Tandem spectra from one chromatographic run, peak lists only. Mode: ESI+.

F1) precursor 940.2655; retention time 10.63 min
Ion m/z, abundance
355.0703, 100.0
237.0783, 55.1
299.0605, 27.8
429.0899, 19.0
219.1703, 18.1
313.0739, 17.8
356.0675, 15.6
361.0200, 14.5
317.0850, 13.2
881.7456, 11.8
371.0984, 10.0
360.0287, 9.9
593.4252, 9.5
880.7367, 9.4
226.0511, 9.3
694.2889, 8.6
416.0413, 8.0
458.1433, 8.0

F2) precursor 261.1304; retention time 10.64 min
Ion m/z, abundance
261.1306, 100.0
184.1087, 11.7
213.0401, 11.4
247.1441, 9.9
190.1053, 9.2
244.0537, 8.8
201.1349, 8.5

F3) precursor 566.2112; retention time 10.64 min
Ion m/z, abundance
237.0804, 100.0
238.0793, 19.8
282.2777, 19.5
311.3141, 17.9
223.0697, 16.6
239.0751, 14.5
564.5450, 11.6
327.3409, 10.6
311.1031, 10.5
310.3085, 10.2
225.0440, 9.7
563.3767, 9.1
281.2882, 8.1
283.2832, 7.2
563.5275, 6.8
299.0623, 6.7
466.4728, 6.5
221.1079, 6.4

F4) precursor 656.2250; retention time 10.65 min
Ion m/z, abundance
237.0790, 100.0
238.0808, 16.9
239.0778, 10.6
311.0964, 8.2
223.0643, 4.0

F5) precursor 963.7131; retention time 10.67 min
Ion m/z, abundance
905.7631, 100.0
906.7607, 37.1
961.7037, 26.3
907.7638, 16.8
601.5212, 8.4
432.2593, 7.8
908.7402, 7.7
804.5823, 7.5
216.1833, 7.0
238.2270, 6.8
902.5831, 6.7
959.6910, 6.7
634.4269, 6.6
340.3290, 6.5
849.5319, 6.2
960.6824, 6.0
905.3986, 5.8
237.0831, 5.6

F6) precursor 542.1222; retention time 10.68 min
Ion m/z, abundance
542.1187, 100.0
301.0584, 24.5
302.0573, 23.8
300.0676, 16.7
359.0749, 12.2
283.0467, 11.1
329.9533, 10.3
417.0340, 9.5
344.9774, 8.8
363.0206, 8.0
243.1162, 7.8
366.0419, 7.6
416.0282, 7.3
418.0289, 6.7
346.9868, 6.6
532.4058, 6.6
343.0063, 6.4
225.0690, 6.3

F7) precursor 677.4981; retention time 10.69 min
Ion m/z, abundance
675.5518, 100.0
677.4901, 42.1
607.3831, 20.9
563.4244, 14.0
495.2520, 12.7
675.4697, 11.7
593.8344, 10.0
233.1154, 9.8
547.3425, 9.8
505.3463, 9.1
551.3356, 9.0
211.2094, 8.2
392.3647, 8.0
451.2878, 7.8
563.3825, 7.4
417.0279, 7.3
472.2529, 7.3
661.4198, 7.2

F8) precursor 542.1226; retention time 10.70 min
Ion m/z, abundance
542.1172, 100.0
301.0620, 49.2
347.9766, 41.4
284.0483, 36.1
362.0406, 30.6
272.9883, 27.5
355.2781, 26.7
346.9659, 23.0
207.0358, 22.2
281.0465, 19.7
295.1098, 19.4
282.0501, 18.9
302.0738, 18.9
539.9937, 18.1
419.0175, 17.8
267.1958, 17.2
345.0242, 16.7
178.0962, 16.4

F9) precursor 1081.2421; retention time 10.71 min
Ion m/z, abundance
1079.2421, 100.0
1081.2466, 65.3
356.0736, 47.2
431.0810, 43.7
355.0721, 42.0
357.0652, 36.1
371.0997, 21.4
373.0986, 20.2
359.0641, 16.6
374.0926, 16.2
429.0975, 15.8
301.0595, 14.2
299.0602, 12.7
225.0607, 12.3
225.0407, 11.1
344.0246, 10.5
358.0755, 9.9
285.0196, 9.5

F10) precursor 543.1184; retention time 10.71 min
Ion m/z, abundance
541.1192, 100.0
543.1196, 69.2
286.0265, 9.8
417.0331, 9.3
235.1703, 9.2
346.9919, 8.1
287.1682, 7.6
302.0627, 7.5
282.2780, 7.4
415.2079, 6.1
284.2856, 5.7
313.2848, 5.7
535.2930, 5.4
492.4169, 5.1
304.0740, 4.8
541.4553, 4.2
283.0589, 3.8
226.0720, 3.2

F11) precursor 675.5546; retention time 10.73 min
Ion m/z, abundance
675.5509, 100.0
563.4401, 18.4
673.5403, 17.2
301.0519, 12.6
415.2971, 12.1
497.4345, 12.0
496.4455, 11.8
564.4321, 11.3
458.0277, 10.4
363.0208, 10.2
621.5109, 10.0
269.2784, 9.9
660.3622, 9.7
455.0398, 9.5
311.2904, 9.2
637.4425, 9.2
255.2356, 9.1
640.4120, 9.1

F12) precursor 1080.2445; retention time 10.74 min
Ion m/z, abundance
1080.2402, 100.0
357.0673, 75.8
355.0713, 73.3
299.0627, 33.6
430.0932, 33.3
301.0647, 29.3
360.0257, 28.8
356.0671, 25.6
373.0842, 25.5
223.0611, 23.3
374.0956, 20.7
375.0896, 18.8
431.0796, 17.9
225.0639, 16.3
371.1044, 15.8
358.0674, 13.8
359.0656, 13.7
433.0903, 13.0

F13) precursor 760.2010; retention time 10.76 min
Ion m/z, abundance
355.0703, 100.0
299.0621, 60.6
356.0681, 30.6
223.0640, 30.4
281.0519, 21.3
225.0439, 19.0
359.0258, 18.3
285.0081, 16.5
300.0613, 16.3
429.0935, 14.2
357.0654, 12.5
224.0666, 10.4
373.0800, 8.5
297.0848, 8.0
430.0921, 8.0
303.0164, 7.2
226.0441, 7.2
341.0222, 6.4

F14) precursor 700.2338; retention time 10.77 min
Ion m/z, abundance
355.0704, 100.0
299.0619, 53.4
359.0286, 42.5
356.0704, 31.9
285.0089, 30.7
357.0683, 24.0
223.0639, 22.6
225.0446, 16.2
360.0288, 15.7
341.0173, 14.1
281.0504, 11.9
300.0640, 11.3
429.0900, 11.0
371.1006, 8.8
373.0852, 8.7
361.0259, 7.7
297.0831, 7.1
266.9971, 7.0

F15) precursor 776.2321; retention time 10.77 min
Ion m/z, abundance
355.0697, 100.0
299.0613, 70.4
359.0284, 41.9
475.0007, 36.5
221.0823, 33.8
281.0526, 32.9
371.0979, 32.0
239.0973, 31.9
285.0074, 26.7
225.0423, 24.4
460.9498, 21.2
476.0022, 17.4
356.0695, 16.4
300.0569, 15.2
693.9933, 15.0
344.9826, 14.2
415.0452, 14.0
774.6185, 13.7

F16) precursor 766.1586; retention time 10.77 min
Ion m/z, abundance
766.1585, 100.0
355.0716, 23.7
356.0692, 22.1
357.0624, 22.1
705.1818, 20.2
299.0658, 20.1
300.0623, 18.0
287.0078, 16.4
224.0614, 15.1
706.1975, 14.8
707.1838, 14.2
302.0626, 11.9
301.0642, 11.8
223.0626, 11.3
343.0160, 10.5
359.0605, 10.4
358.0666, 9.8
227.0436, 9.6

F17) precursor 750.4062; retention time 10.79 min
Ion m/z, abundance
709.3816, 100.0
711.3792, 59.2
710.3824, 44.5
712.3879, 17.5
691.4891, 4.9
408.3088, 3.9
733.5305, 3.3

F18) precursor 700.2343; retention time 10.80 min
Ion m/z, abundance
355.0699, 100.0
299.0616, 52.9
359.0282, 34.4
356.0693, 33.9
285.0102, 28.7
223.0643, 19.5
225.0456, 19.4
360.0293, 16.8
341.0186, 13.5
266.9985, 12.5
357.0656, 12.1
371.1035, 11.9
281.0499, 11.9
429.0876, 11.2
300.0673, 10.5
373.0842, 7.6
361.0304, 6.8
301.0613, 6.6

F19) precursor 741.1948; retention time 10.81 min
Ion m/z, abundance
299.0630, 100.0
359.0317, 57.5
239.0947, 47.9
225.0404, 44.3
341.0165, 41.7
300.0624, 34.3
360.0338, 33.3
345.9746, 25.2
355.0675, 23.9
356.0725, 23.9
281.0536, 23.8
285.0056, 21.0
327.9617, 20.3
415.0324, 19.8
344.9742, 17.5
569.3816, 16.3
282.0503, 12.3
343.0147, 11.1

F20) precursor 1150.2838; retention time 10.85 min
Ion m/z, abundance
415.0385, 100.0
371.1031, 63.8
355.0706, 54.5
285.0086, 39.8
223.0623, 31.2
373.0994, 28.2
299.0588, 27.8
565.0676, 25.7
359.0227, 25.3
563.0919, 24.8
360.0247, 24.4
417.0396, 22.1
506.1039, 21.3
476.0263, 19.0
564.0687, 19.0
474.9965, 18.9
560.1519, 18.7
430.1104, 18.5

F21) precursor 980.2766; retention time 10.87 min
Ion m/z, abundance
299.0605, 100.0
355.0699, 84.4
429.0912, 60.6
239.0941, 48.6
359.0255, 36.6
415.0351, 31.1
225.0423, 29.7
341.0181, 28.4
300.0598, 26.6
356.0729, 25.1
430.0909, 23.7
281.0517, 21.4
240.0953, 20.2
221.0844, 18.6
416.0394, 17.8
503.1026, 16.8
301.0627, 15.9
373.0764, 14.4

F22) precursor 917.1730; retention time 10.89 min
Ion m/z, abundance
915.1734, 100.0
917.1721, 68.0
355.0787, 15.3
420.9909, 14.4
333.2472, 12.0
285.0042, 9.5
599.4991, 9.2
855.1945, 9.0
356.0696, 8.7
411.3466, 8.4
223.0670, 8.1
367.1091, 7.9
607.2584, 7.7
556.9941, 7.6
478.9939, 7.3
797.1974, 7.1
531.2455, 6.8
641.1060, 6.8

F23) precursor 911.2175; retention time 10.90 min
Ion m/z, abundance
475.0029, 100.0
355.0684, 75.5
299.0685, 61.1
906.7556, 59.1
476.0008, 53.2
489.0529, 53.2
223.0673, 51.7
371.0947, 44.0
359.0259, 43.6
356.0742, 42.4
415.0316, 36.3
610.9935, 35.8
297.0786, 34.6
550.0234, 34.6
416.0438, 33.6
241.0979, 32.4
239.0950, 32.0
285.0113, 29.5

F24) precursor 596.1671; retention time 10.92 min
Ion m/z, abundance
355.0710, 100.0
285.0116, 87.8
299.0644, 83.7
356.0714, 58.5
281.0533, 47.1
400.9864, 32.5
239.0925, 30.6
300.0734, 30.5
373.0760, 27.6
221.0824, 24.8
301.0525, 24.3
269.9810, 21.5
266.9951, 21.4
418.9947, 18.8
282.0537, 18.2
241.0943, 17.9
286.0098, 16.8
357.0766, 16.4

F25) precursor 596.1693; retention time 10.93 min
Ion m/z, abundance
355.0697, 100.0
286.0140, 37.8
285.0125, 34.3
400.9804, 34.2
299.0594, 32.1
266.9960, 23.8
418.9997, 22.7
356.0785, 22.5
344.9772, 21.8
357.0733, 17.2
373.0872, 15.8
593.5768, 15.5
239.0959, 15.2
240.0958, 13.8
300.0640, 12.7
417.0397, 12.3
594.5699, 12.3
242.0871, 11.5

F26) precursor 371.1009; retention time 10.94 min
Ion m/z, abundance
285.0106, 100.0
286.0138, 26.2
303.0161, 22.3
299.0587, 20.1
285.2971, 18.7
283.0217, 17.5
368.4149, 16.9
268.0008, 15.7
268.9861, 13.6
265.0174, 13.3
281.0561, 10.3
251.9714, 10.2
250.9637, 10.1
266.9960, 9.6
287.0259, 9.1
280.9533, 8.8
301.0646, 8.2
200.9695, 8.1

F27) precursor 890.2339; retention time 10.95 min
Ion m/z, abundance
299.0590, 100.0
355.0666, 60.4
359.0295, 52.4
239.0942, 43.5
360.0332, 32.2
281.0498, 28.6
361.0309, 28.5
285.0121, 25.6
357.0674, 21.4
358.0632, 20.6
301.0628, 19.3
233.0420, 16.8
225.0464, 16.3
341.0177, 15.4
413.0656, 14.5
313.1209, 14.2
227.0457, 13.8
462.2030, 13.7

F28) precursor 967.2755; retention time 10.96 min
Ion m/z, abundance
905.7522, 100.0
355.0701, 82.5
429.0876, 80.7
359.0281, 58.6
372.1004, 32.5
299.0609, 32.0
906.7550, 28.3
356.0714, 27.6
373.0762, 25.0
357.0641, 24.0
239.0927, 23.3
281.0497, 23.3
361.0245, 23.2
907.7568, 21.0
300.0650, 20.1
223.0584, 18.4
360.0326, 16.7
431.0882, 16.4

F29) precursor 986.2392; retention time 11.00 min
Ion m/z, abundance
355.0707, 100.0
299.0644, 68.0
930.2258, 59.8
415.0369, 57.0
475.0020, 50.7
356.0686, 44.5
429.0862, 36.0
416.0339, 33.1
357.0614, 32.5
929.2280, 31.7
359.0336, 31.1
300.0614, 30.4
490.0647, 29.9
431.0906, 28.7
931.2280, 28.4
371.0985, 22.6
221.0839, 22.5
372.1063, 21.3

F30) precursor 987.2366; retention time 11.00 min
Ion m/z, abundance
299.0627, 100.0
355.0719, 74.2
475.0040, 66.7
415.0337, 58.8
356.0697, 56.2
489.0555, 54.0
359.0299, 48.5
563.0737, 38.0
239.0949, 35.1
476.0041, 35.0
223.0622, 31.1
400.9868, 30.2
564.0697, 29.5
416.0345, 29.0
429.0920, 27.0
932.2173, 26.5
491.0470, 26.3
418.9891, 24.2

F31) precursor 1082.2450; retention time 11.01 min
Ion m/z, abundance
1079.2443, 100.0
1082.2516, 75.8
1080.2499, 69.3
357.0677, 18.0
356.0703, 17.0
223.0610, 14.9
355.0740, 13.3
359.0683, 12.5
301.0688, 11.7
373.1019, 10.7
905.7786, 8.5
429.0825, 8.3
299.0671, 8.1
338.1599, 8.0
447.1256, 7.7
432.0859, 7.6
302.0659, 7.5
281.0440, 7.1

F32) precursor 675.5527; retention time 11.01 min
Ion m/z, abundance
675.5479, 100.0
617.4343, 14.4
323.2461, 12.5
664.5097, 12.5
426.2916, 12.4
204.0564, 10.8
195.1116, 9.2
672.6533, 9.1
672.3986, 8.7
672.5865, 8.7
414.4115, 7.7
673.5693, 7.7
433.2946, 7.1
615.2438, 6.8
387.1924, 6.3
563.4381, 6.1
551.2577, 5.6
335.2136, 5.5

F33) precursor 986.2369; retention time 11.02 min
Ion m/z, abundance
355.0689, 100.0
299.0604, 83.3
239.0926, 67.1
221.0842, 56.9
429.0876, 51.1
300.0612, 46.5
475.0068, 46.2
430.0896, 45.8
415.0348, 38.5
476.0059, 35.1
301.0576, 34.2
489.0656, 31.9
223.0667, 31.5
342.0113, 31.1
225.0455, 30.6
357.0666, 29.4
281.0522, 27.8
360.0262, 27.8

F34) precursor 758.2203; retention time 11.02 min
Ion m/z, abundance
299.0599, 100.0
359.0269, 56.8
355.0716, 41.3
281.0510, 37.8
755.5064, 27.6
430.0965, 27.3
300.0628, 25.9
360.0247, 25.6
344.9696, 24.8
240.0913, 24.2
415.0375, 23.9
225.0390, 22.7
343.0219, 21.5
756.4964, 21.4
239.0997, 21.1
221.0874, 21.0
251.1028, 16.8
431.1423, 15.4

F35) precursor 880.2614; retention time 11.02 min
Ion m/z, abundance
355.0709, 100.0
253.0707, 77.4
237.0824, 53.4
359.0139, 23.0
807.9160, 21.8
429.3035, 21.1
239.0741, 20.7
267.0149, 19.3
339.1048, 19.3
357.1144, 19.3
255.0919, 19.0
493.3848, 18.4
509.2862, 18.2
429.1012, 17.4
244.1669, 16.9
877.6456, 16.3
285.0090, 16.1
349.1917, 15.3

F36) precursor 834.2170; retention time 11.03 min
Ion m/z, abundance
355.0711, 100.0
356.0719, 93.3
429.0851, 54.0
299.0584, 40.5
359.0525, 36.5
371.1050, 35.1
357.0712, 30.3
341.0215, 24.4
225.0479, 24.3
415.0338, 23.9
285.0186, 22.6
360.0268, 19.5
224.0738, 18.2
832.6513, 17.9
371.2368, 17.5
301.0582, 16.4
361.0239, 15.7
281.0493, 14.8

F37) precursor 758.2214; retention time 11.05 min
Ion m/z, abundance
299.0616, 100.0
359.0295, 57.6
415.0358, 48.9
355.0718, 39.5
239.0943, 36.2
281.0504, 33.5
341.0167, 32.8
429.0884, 28.3
416.0382, 20.4
225.0428, 20.2
300.0616, 19.9
360.0309, 18.1
417.0372, 14.5
301.0588, 13.8
361.0292, 11.4
343.0109, 10.2
344.9765, 9.7
285.0096, 9.5

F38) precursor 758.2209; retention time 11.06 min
Ion m/z, abundance
299.0623, 100.0
359.0272, 63.4
415.0349, 40.4
355.0697, 33.3
239.0943, 31.2
281.0523, 31.1
225.0440, 23.3
341.0181, 22.3
360.0324, 19.7
300.0615, 18.9
416.0368, 17.8
429.0872, 16.4
417.0310, 14.0
301.0601, 10.6
503.1058, 10.5
344.9754, 9.1
356.0687, 9.0
361.0248, 8.7

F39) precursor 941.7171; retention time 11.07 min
Ion m/z, abundance
941.7112, 100.0
939.6039, 11.2
237.0798, 11.1
879.7358, 11.1
686.8683, 9.8
446.2828, 8.2
282.2826, 7.8
339.1031, 7.5
351.1489, 7.5
650.1619, 7.3
265.2562, 7.2
434.2883, 7.1
775.5615, 7.0
226.0444, 6.7
573.3580, 6.7
938.8602, 6.4
419.2058, 6.3
830.6180, 6.1

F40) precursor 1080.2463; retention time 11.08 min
Ion m/z, abundance
1080.2527, 100.0
355.0709, 62.7
357.0656, 46.8
430.0872, 39.5
429.0907, 35.5
358.0682, 32.3
356.0727, 28.5
373.1038, 27.4
431.0876, 25.9
299.0566, 17.6
300.0676, 17.2
225.0444, 17.0
432.0856, 15.8
360.0199, 15.3
301.0585, 13.5
223.0640, 13.2
372.0993, 11.9
371.0958, 11.2

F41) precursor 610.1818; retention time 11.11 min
Ion m/z, abundance
355.0698, 100.0
285.0088, 76.6
299.0634, 40.6
239.0933, 37.1
356.0724, 29.4
357.0722, 27.8
266.9980, 27.5
418.9937, 22.4
400.9844, 20.7
281.0493, 18.4
415.0381, 16.2
300.0633, 15.3
401.9825, 14.5
225.0397, 13.1
303.0219, 11.8
373.0814, 11.6
286.0084, 11.0
301.0612, 10.6

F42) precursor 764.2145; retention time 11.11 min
Ion m/z, abundance
301.0606, 100.0
299.0593, 90.0
361.0233, 65.8
417.0346, 55.9
300.0625, 52.8
359.0289, 44.0
343.0163, 43.1
362.0204, 40.6
342.0220, 38.1
225.0432, 35.1
357.0665, 30.7
302.0601, 30.7
283.0496, 29.9
239.0945, 28.4
360.0305, 28.2
355.0688, 27.9
431.0855, 27.5
356.0643, 27.0

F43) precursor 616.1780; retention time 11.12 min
Ion m/z, abundance
357.0699, 100.0
358.0656, 75.1
356.0695, 47.8
287.0055, 46.1
301.0605, 44.8
359.0671, 44.3
241.0912, 39.2
239.0946, 38.2
286.0106, 33.6
355.0690, 28.3
302.0575, 27.7
285.0113, 26.4
421.9920, 25.8
299.0617, 24.9
300.0618, 24.9
402.9850, 23.4
420.9924, 22.5
240.0987, 19.2

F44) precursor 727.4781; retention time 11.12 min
Ion m/z, abundance
427.2523, 100.0
271.1498, 91.4
725.7586, 89.5
665.4599, 85.7
724.9442, 83.8
301.2131, 80.0
707.5103, 74.3
649.4320, 68.6
266.9936, 67.6
437.3280, 67.6
323.2795, 61.9
669.6238, 60.0
214.0438, 55.3
453.2148, 52.4
443.3869, 47.6
658.5021, 45.7
237.0733, 42.9
687.4737, 41.0

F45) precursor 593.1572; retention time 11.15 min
Ion m/z, abundance
355.0655, 100.0
239.0947, 97.7
285.0087, 74.8
299.0638, 71.1
266.9942, 50.7
268.9984, 41.2
357.0669, 40.8
287.0095, 38.0
356.0702, 31.0
286.0319, 24.8
225.0387, 23.6
591.4094, 23.4
591.4847, 22.1
221.0815, 21.4
403.9771, 20.6
225.0840, 20.2
242.0889, 19.1
419.9959, 18.5

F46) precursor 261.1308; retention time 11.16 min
Ion m/z, abundance
261.1291, 100.0
220.1754, 12.2
193.8861, 10.3
183.0851, 9.6
244.1906, 7.0
218.1279, 4.2

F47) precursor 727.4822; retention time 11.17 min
Ion m/z, abundance
727.4804, 100.0
725.4668, 19.7
553.4284, 14.2
693.5252, 14.2
307.2111, 13.7
459.2684, 13.7
196.8608, 12.7
604.5352, 12.0
724.7637, 11.9
685.4459, 11.2
469.4947, 9.7
568.5153, 9.5
673.5624, 9.4
723.5522, 9.4
604.6103, 8.0
725.6675, 8.0
710.4510, 7.7
537.4871, 7.0

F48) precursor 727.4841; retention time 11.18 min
Ion m/z, abundance
727.4763, 100.0
198.0777, 12.5
475.2501, 12.5
313.1966, 9.5
227.1083, 9.3
432.9056, 9.2
724.9929, 9.1
302.8001, 8.7
661.9942, 8.7
240.0833, 8.6
659.4264, 8.5
580.3696, 8.1
575.5083, 7.5
496.3815, 7.3
686.4950, 6.3
375.2439, 6.2
655.9673, 6.2
403.3094, 5.9

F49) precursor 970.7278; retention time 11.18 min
Ion m/z, abundance
970.7297, 100.0
968.7288, 41.7
907.7761, 19.6
906.7447, 18.6
905.7598, 17.7
384.3530, 11.6
461.2611, 10.8
419.2235, 10.6
604.5307, 10.3
595.5016, 10.2
308.2889, 10.1
420.2201, 9.4
261.1128, 9.3
294.2803, 8.9
745.5503, 8.4
515.3143, 8.0
447.1061, 7.8
906.8149, 7.7

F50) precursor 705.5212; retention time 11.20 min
Ion m/z, abundance
705.5252, 100.0
449.2854, 28.2
579.3604, 22.4
299.0644, 20.9
342.2214, 20.8
454.2211, 18.1
505.3319, 15.8
435.2856, 15.5
223.0642, 14.6
609.5093, 13.5
305.1740, 13.2
219.1141, 13.0
453.2290, 12.8
495.4292, 11.9
327.0715, 11.7
357.0595, 11.4
477.3106, 10.9
703.4794, 10.9

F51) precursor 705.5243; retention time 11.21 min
Ion m/z, abundance
705.5219, 100.0
211.0955, 32.0
505.3484, 27.7
579.3918, 24.8
518.4188, 13.3
362.0421, 12.3
225.0480, 11.7
511.0426, 11.2
429.0805, 10.7
703.4862, 10.7
580.3555, 10.6
226.0428, 10.4
344.0167, 10.1
453.2183, 10.1
580.4127, 9.9
281.0478, 9.6
517.4237, 9.2
387.1847, 9.0

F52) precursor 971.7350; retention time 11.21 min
Ion m/z, abundance
971.7349, 100.0
969.7347, 36.5
968.7120, 26.7
377.2350, 25.7
560.3243, 21.8
905.7604, 15.0
644.4662, 14.8
354.1255, 14.2
564.0809, 13.5
620.3275, 13.2
915.6584, 13.0
687.5198, 11.4
768.8524, 11.2
400.2189, 11.1
909.7700, 11.1
802.5280, 10.9
911.6595, 10.6
969.8060, 10.5

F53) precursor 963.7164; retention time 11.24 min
Ion m/z, abundance
905.7515, 100.0
906.7570, 68.7
963.7123, 10.5
907.7664, 10.4
408.1692, 9.9
961.6843, 9.6
344.1505, 8.8
960.6790, 7.8
933.1295, 7.3
390.1465, 6.9
236.1557, 5.6
879.7481, 5.6
268.2631, 5.6
444.2010, 5.4
402.2388, 5.0
407.1558, 5.0
961.1863, 5.0
961.6500, 5.0

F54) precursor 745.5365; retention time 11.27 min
Ion m/z, abundance
745.5385, 100.0
238.0751, 7.8
237.0834, 7.7
705.4918, 6.0
741.5848, 5.8
741.7062, 5.8
361.0403, 5.2
484.0579, 4.8
742.6272, 4.8
743.5794, 4.8
449.2000, 4.4
674.4347, 4.4
498.9969, 4.0
613.4749, 4.0
265.2516, 3.9
700.4814, 3.5
333.1974, 3.4
683.6059, 3.4

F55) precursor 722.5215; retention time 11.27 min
Ion m/z, abundance
705.4883, 100.0
579.3610, 54.8
453.2144, 51.4
706.5063, 35.3
625.5276, 15.6
327.0855, 14.0
595.3188, 13.7
663.5246, 13.3
720.5395, 13.3
685.4536, 13.1
720.6411, 13.1
580.3953, 12.8
581.3694, 12.6
363.0254, 12.4
707.5068, 11.5
389.1804, 10.8
634.1272, 10.3
705.3680, 10.1

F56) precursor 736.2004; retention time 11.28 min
Ion m/z, abundance
237.0788, 100.0
238.0798, 77.7
239.0771, 66.7
240.0762, 19.9
736.1982, 12.2
313.0959, 9.9
312.0974, 5.0
225.0634, 3.4
241.0733, 3.3
224.0684, 3.1

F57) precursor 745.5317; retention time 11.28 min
Ion m/z, abundance
745.5347, 100.0
270.2262, 21.8
217.0387, 16.5
383.2054, 16.2
665.9769, 14.5
461.3446, 12.9
347.2722, 12.2
599.3710, 12.2
401.9825, 12.1
620.5184, 11.4
665.8851, 11.4
533.4816, 10.5
552.9775, 10.5
685.4226, 10.4
372.2485, 10.2
727.7559, 9.5
552.4816, 9.4
467.3752, 9.2

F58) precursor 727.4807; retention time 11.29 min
Ion m/z, abundance
237.0783, 100.0
727.4822, 15.6
238.0801, 11.2
311.1000, 6.0

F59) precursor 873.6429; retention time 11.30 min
Ion m/z, abundance
873.6447, 100.0
285.0876, 15.2
762.5431, 14.9
664.5568, 14.4
314.0974, 14.0
728.4980, 14.0
191.1807, 12.5
355.0821, 12.5
643.4501, 12.3
871.1093, 11.5
217.1013, 11.3
313.0846, 11.1
761.0286, 11.1
816.6385, 10.6
470.1974, 9.8
871.7737, 9.8
577.8844, 9.2
593.2609, 9.1

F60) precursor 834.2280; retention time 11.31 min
Ion m/z, abundance
355.0697, 100.0
356.0699, 69.8
299.0598, 53.6
225.0424, 32.1
285.0117, 31.7
415.0320, 30.0
223.0622, 28.7
281.0508, 28.0
300.0618, 25.4
429.0875, 24.1
357.0681, 21.4
221.0808, 17.6
359.0279, 16.1
360.0259, 14.9
297.0793, 13.8
239.0977, 11.5
297.0991, 10.7
227.0259, 10.6

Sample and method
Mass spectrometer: maXis
Study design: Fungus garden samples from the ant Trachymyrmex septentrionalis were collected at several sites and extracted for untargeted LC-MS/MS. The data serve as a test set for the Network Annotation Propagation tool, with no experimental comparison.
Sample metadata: run type: blank; method: C18 reversed phase, ESI, maXis Q-TOF
Dataset: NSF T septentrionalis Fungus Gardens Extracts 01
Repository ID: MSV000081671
